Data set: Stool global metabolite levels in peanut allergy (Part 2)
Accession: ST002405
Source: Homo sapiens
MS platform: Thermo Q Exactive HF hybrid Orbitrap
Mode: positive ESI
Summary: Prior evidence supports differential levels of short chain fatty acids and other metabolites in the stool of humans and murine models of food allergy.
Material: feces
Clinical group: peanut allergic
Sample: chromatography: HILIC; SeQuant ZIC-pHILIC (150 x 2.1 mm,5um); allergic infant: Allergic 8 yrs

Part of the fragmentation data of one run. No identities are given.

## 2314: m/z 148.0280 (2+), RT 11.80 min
mass: 130.0500 | abundance: 366
mass: 102.0554 | abundance: 342
mass: 85.0291 | abundance: 21
mass: 84.0451 | abundance: 999
mass: 56.0503 | abundance: 69

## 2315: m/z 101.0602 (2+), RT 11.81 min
mass: 101.0602 | abundance: 453
mass: 83.0498 | abundance: 201
mass: 59.0500 | abundance: 321
mass: 57.0537 | abundance: 37
mass: 55.0551 | abundance: 999
mass: 53.0395 | abundance: 22

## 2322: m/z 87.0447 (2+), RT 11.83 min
mass: 87.0447 | abundance: 999
mass: 79.1004 | abundance: 7
mass: 75.8362 | abundance: 9
mass: 75.8232 | abundance: 8
mass: 75.8180 | abundance: 7
mass: 75.7754 | abundance: 7
mass: 72.7136 | abundance: 9
mass: 72.7083 | abundance: 7
mass: 72.6910 | abundance: 7
mass: 72.6473 | abundance: 9
mass: 70.0376 | abundance: 70
mass: 69.0344 | abundance: 12
mass: 66.9565 | abundance: 7
mass: 64.4160 | abundance: 9

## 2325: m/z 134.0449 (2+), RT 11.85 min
mass: 134.0452 | abundance: 94
mass: 116.0709 | abundance: 202
mass: 116.0348 | abundance: 119
mass: 99.0446 | abundance: 86
mass: 98.0606 | abundance: 247
mass: 90.0557 | abundance: 88
mass: 88.0400 | abundance: 720
mass: 74.0244 | abundance: 999
mass: 72.0454 | abundance: 99
mass: 71.0500 | abundance: 98
mass: 70.0659 | abundance: 70
mass: 70.0299 | abundance: 43
mass: 56.0504 | abundance: 22
mass: 55.0189 | abundance: 53

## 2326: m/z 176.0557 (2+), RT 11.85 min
mass: 158.0448 | abundance: 280
mass: 134.0813 | abundance: 174
mass: 134.0449 | abundance: 758
mass: 130.0976 | abundance: 999
mass: 130.0499 | abundance: 132
mass: 116.0907 | abundance: 198
mass: 116.0346 | abundance: 250
mass: 88.0400 | abundance: 488
mass: 74.0244 | abundance: 262
mass: 71.0692 | abundance: 126
mass: 71.0499 | abundance: 797
mass: 70.0659 | abundance: 368
mass: 70.0297 | abundance: 116
mass: 60.0564 | abundance: 221

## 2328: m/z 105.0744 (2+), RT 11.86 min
mass: 105.0745 | abundance: 80
mass: 88.0480 | abundance: 999
mass: 87.0639 | abundance: 253
mass: 87.0447 | abundance: 92
mass: 70.0376 | abundance: 264

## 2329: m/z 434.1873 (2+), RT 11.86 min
mass: 434.1890 | abundance: 999
mass: 416.1787 | abundance: 30
mass: 392.1786 | abundance: 23
mass: 374.1685 | abundance: 18
mass: 323.1580 | abundance: 40
mass: 201.0691 | abundance: 34
mass: 169.0975 | abundance: 50
mass: 127.0868 | abundance: 50
mass: 112.0396 | abundance: 22
mass: 99.0560 | abundance: 22
mass: 84.0814 | abundance: 35
mass: 74.0065 | abundance: 27
mass: 72.0816 | abundance: 67
mass: 70.0661 | abundance: 30

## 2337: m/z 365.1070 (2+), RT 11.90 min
mass: 365.1057 | abundance: 999
mass: 347.0938 | abundance: 8
mass: 203.0530 | abundance: 11

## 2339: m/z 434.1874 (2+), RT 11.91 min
mass: 434.1890 | abundance: 999
mass: 416.1769 | abundance: 31
mass: 392.1783 | abundance: 23
mass: 323.1565 | abundance: 42
mass: 201.0692 | abundance: 39
mass: 169.0975 | abundance: 62
mass: 127.0867 | abundance: 63
mass: 112.0397 | abundance: 23
mass: 107.9939 | abundance: 18
mass: 99.0558 | abundance: 23
mass: 84.0815 | abundance: 37
mass: 74.0065 | abundance: 21
mass: 72.0815 | abundance: 70
mass: 70.0658 | abundance: 27

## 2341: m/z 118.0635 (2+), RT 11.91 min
mass: 101.0602 | abundance: 999
mass: 100.0762 | abundance: 327
mass: 83.0498 | abundance: 166
mass: 82.0659 | abundance: 36
mass: 72.0817 | abundance: 38
mass: 59.0500 | abundance: 136
mass: 56.0504 | abundance: 343
mass: 55.0551 | abundance: 467

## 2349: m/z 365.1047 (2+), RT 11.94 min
mass: 365.1057 | abundance: 999
mass: 347.0967 | abundance: 7
mass: 203.0529 | abundance: 10

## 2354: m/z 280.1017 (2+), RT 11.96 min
mass: 280.1024 | abundance: 137
mass: 262.1268 | abundance: 78
mass: 262.0925 | abundance: 999
mass: 244.0818 | abundance: 334
mass: 226.0712 | abundance: 234
mass: 216.0868 | abundance: 100
mass: 180.0657 | abundance: 154
mass: 130.0501 | abundance: 48
mass: 98.0604 | abundance: 55
mass: 97.0289 | abundance: 117
mass: 87.0321 | abundance: 108
mass: 84.0450 | abundance: 123
mass: 81.0341 | abundance: 98
mass: 68.0502 | abundance: 61

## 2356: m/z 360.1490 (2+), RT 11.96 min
mass: 360.1493 | abundance: 142
mass: 325.1132 | abundance: 331
mass: 181.0702 | abundance: 47
mass: 163.0602 | abundance: 999
mass: 145.0495 | abundance: 484
mass: 127.0391 | abundance: 157
mass: 109.0290 | abundance: 29
mass: 97.0288 | abundance: 56
mass: 91.0398 | abundance: 37
mass: 85.0291 | abundance: 438
mass: 81.0341 | abundance: 26
mass: 69.0343 | abundance: 141
mass: 61.0293 | abundance: 43
mass: 57.0345 | abundance: 38

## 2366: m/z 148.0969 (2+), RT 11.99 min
mass: 148.0969 | abundance: 52
mass: 130.0500 | abundance: 381
mass: 102.0554 | abundance: 320
mass: 85.0655 | abundance: 68
mass: 85.0292 | abundance: 25
mass: 84.0451 | abundance: 999
mass: 56.0503 | abundance: 69

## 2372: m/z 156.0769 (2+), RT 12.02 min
mass: 156.0769 | abundance: 351
mass: 110.0717 | abundance: 999
mass: 95.0610 | abundance: 70
mass: 93.0453 | abundance: 101
mass: 83.0611 | abundance: 167
mass: 82.0533 | abundance: 47
mass: 56.0504 | abundance: 23

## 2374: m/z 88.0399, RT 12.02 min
mass: 88.0400 | abundance: 999
mass: 77.9413 | abundance: 22
mass: 75.0255 | abundance: 28
mass: 74.9467 | abundance: 29
mass: 70.0660 | abundance: 85
mass: 70.0296 | abundance: 245
mass: 58.9347 | abundance: 18

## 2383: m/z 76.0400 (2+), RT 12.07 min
mass: 86.6856 | abundance: 25
mass: 86.4988 | abundance: 26
mass: 86.3607 | abundance: 25
mass: 82.8732 | abundance: 21
mass: 82.6985 | abundance: 28
mass: 82.6782 | abundance: 23
mass: 82.6597 | abundance: 22
mass: 79.1385 | abundance: 30
mass: 79.1192 | abundance: 22
mass: 79.1068 | abundance: 24
mass: 79.1022 | abundance: 29
mass: 79.0759 | abundance: 30
mass: 76.0400 | abundance: 999
mass: 64.4106 | abundance: 24

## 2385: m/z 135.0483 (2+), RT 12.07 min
mass: 135.0489 | abundance: 150
mass: 117.0379 | abundance: 147
mass: 107.8665 | abundance: 88
mass: 96.2152 | abundance: 81
mass: 89.6784 | abundance: 97
mass: 89.0432 | abundance: 943
mass: 88.0402 | abundance: 373
mass: 86.3548 | abundance: 82
mass: 78.3672 | abundance: 90
mass: 78.3203 | abundance: 110
mass: 75.0279 | abundance: 979
mass: 75.0216 | abundance: 214
mass: 74.0244 | abundance: 999
mass: 73.0656 | abundance: 150

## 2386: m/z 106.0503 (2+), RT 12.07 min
mass: 106.0502 | abundance: 67
mass: 88.0400 | abundance: 154
mass: 70.0294 | abundance: 28
mass: 60.0452 | abundance: 999

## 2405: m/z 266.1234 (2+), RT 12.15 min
mass: 266.1235 | abundance: 392
mass: 248.1130 | abundance: 999
mass: 230.1023 | abundance: 145
mass: 194.0807 | abundance: 25
mass: 182.0812 | abundance: 52
mass: 128.0706 | abundance: 21
mass: 116.0709 | abundance: 118
mass: 98.0606 | abundance: 107
mass: 97.0289 | abundance: 36
mass: 87.0447 | abundance: 97
mass: 86.0606 | abundance: 55
mass: 70.0660 | abundance: 66
mass: 69.0343 | abundance: 59

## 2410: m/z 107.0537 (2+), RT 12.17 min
mass: 121.7803 | abundance: 31
mass: 107.0538 | abundance: 112
mass: 104.3147 | abundance: 28
mass: 96.2234 | abundance: 31
mass: 89.0431 | abundance: 205
mass: 89.0376 | abundance: 38
mass: 86.3615 | abundance: 40
mass: 78.8518 | abundance: 29
mass: 75.6525 | abundance: 32
mass: 75.6476 | abundance: 29
mass: 61.0486 | abundance: 999
mass: 61.0423 | abundance: 145
mass: 60.0453 | abundance: 473
mass: 54.1249 | abundance: 29

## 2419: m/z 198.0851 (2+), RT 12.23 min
mass: 198.0850 | abundance: 999
mass: 184.4649 | abundance: 9
mass: 181.0584 | abundance: 225
mass: 180.0744 | abundance: 10
mass: 164.0317 | abundance: 7
mass: 155.0794 | abundance: 129
mass: 153.0635 | abundance: 296
mass: 140.1438 | abundance: 9
mass: 138.0526 | abundance: 286
mass: 137.0683 | abundance: 8
mass: 133.1346 | abundance: 8
mass: 87.1206 | abundance: 8
mass: 83.2358 | abundance: 9
mass: 58.0660 | abundance: 33

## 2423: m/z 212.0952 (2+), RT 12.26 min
mass: 212.0953 | abundance: 999
mass: 168.0690 | abundance: 10
mass: 123.0112 | abundance: 29
mass: 90.0919 | abundance: 28
mass: 88.0764 | abundance: 26
mass: 72.0816 | abundance: 39
mass: 59.0499 | abundance: 11
mass: 58.0660 | abundance: 48

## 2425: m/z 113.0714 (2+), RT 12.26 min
mass: 113.0714 | abundance: 241
mass: 86.0607 | abundance: 40
mass: 70.0659 | abundance: 999

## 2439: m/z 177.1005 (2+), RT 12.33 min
mass: 160.0802 | abundance: 999
mass: 159.0761 | abundance: 64
mass: 117.0746 | abundance: 41
mass: 116.0905 | abundance: 96
mass: 115.0867 | abundance: 23
mass: 115.0589 | abundance: 43
mass: 114.0750 | abundance: 216
mass: 113.0713 | abundance: 69
mass: 71.0692 | abundance: 434
mass: 70.0659 | abundance: 307

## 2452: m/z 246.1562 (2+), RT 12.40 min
mass: 246.1559 | abundance: 999
mass: 229.1296 | abundance: 94
mass: 211.1190 | abundance: 21
mass: 187.1075 | abundance: 42
mass: 175.1190 | abundance: 160
mass: 158.0926 | abundance: 52
mass: 116.0710 | abundance: 37
mass: 115.0865 | abundance: 18
mass: 114.0665 | abundance: 57
mass: 112.0873 | abundance: 25
mass: 84.0815 | abundance: 25
mass: 72.0816 | abundance: 19
mass: 70.0659 | abundance: 340
mass: 60.0565 | abundance: 53

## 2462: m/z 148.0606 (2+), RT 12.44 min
mass: 148.0602 | abundance: 114
mass: 131.0453 | abundance: 43
mass: 130.0500 | abundance: 309
mass: 105.0661 | abundance: 104
mass: 104.0714 | abundance: 25
mass: 102.0555 | abundance: 339
mass: 88.0401 | abundance: 76
mass: 87.1195 | abundance: 21
mass: 85.0656 | abundance: 47
mass: 84.0451 | abundance: 999
mass: 79.7063 | abundance: 22
mass: 79.6444 | abundance: 23
mass: 56.0505 | abundance: 82

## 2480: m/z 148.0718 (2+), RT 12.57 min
mass: 148.0722 | abundance: 117
mass: 131.0454 | abundance: 164
mass: 130.0867 | abundance: 26
mass: 130.0501 | abundance: 286
mass: 105.0664 | abundance: 347
mass: 104.0710 | abundance: 34
mass: 102.0555 | abundance: 283
mass: 88.0399 | abundance: 289
mass: 85.0654 | abundance: 51
mass: 85.0402 | abundance: 114
mass: 84.0451 | abundance: 999
mass: 78.4023 | abundance: 30
mass: 59.0612 | abundance: 33
mass: 56.0504 | abundance: 78

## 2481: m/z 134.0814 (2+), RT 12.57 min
mass: 153.9678 | abundance: 47
mass: 134.0816 | abundance: 139
mass: 117.0548 | abundance: 57
mass: 116.0710 | abundance: 352
mass: 99.0444 | abundance: 59
mass: 98.0606 | abundance: 999
mass: 88.0400 | abundance: 290
mass: 86.1984 | abundance: 50
mass: 86.1918 | abundance: 48
mass: 74.0244 | abundance: 285
mass: 71.0498 | abundance: 140
mass: 70.0660 | abundance: 143
mass: 56.0504 | abundance: 248
mass: 55.0188 | abundance: 221

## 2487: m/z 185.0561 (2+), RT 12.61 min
mass: 168.0293 | abundance: 999
mass: 140.0342 | abundance: 267
mass: 122.0242 | abundance: 34
mass: 121.7756 | abundance: 23
mass: 96.2159 | abundance: 21
mass: 94.0295 | abundance: 135
mass: 79.3070 | abundance: 20
mass: 72.8060 | abundance: 21
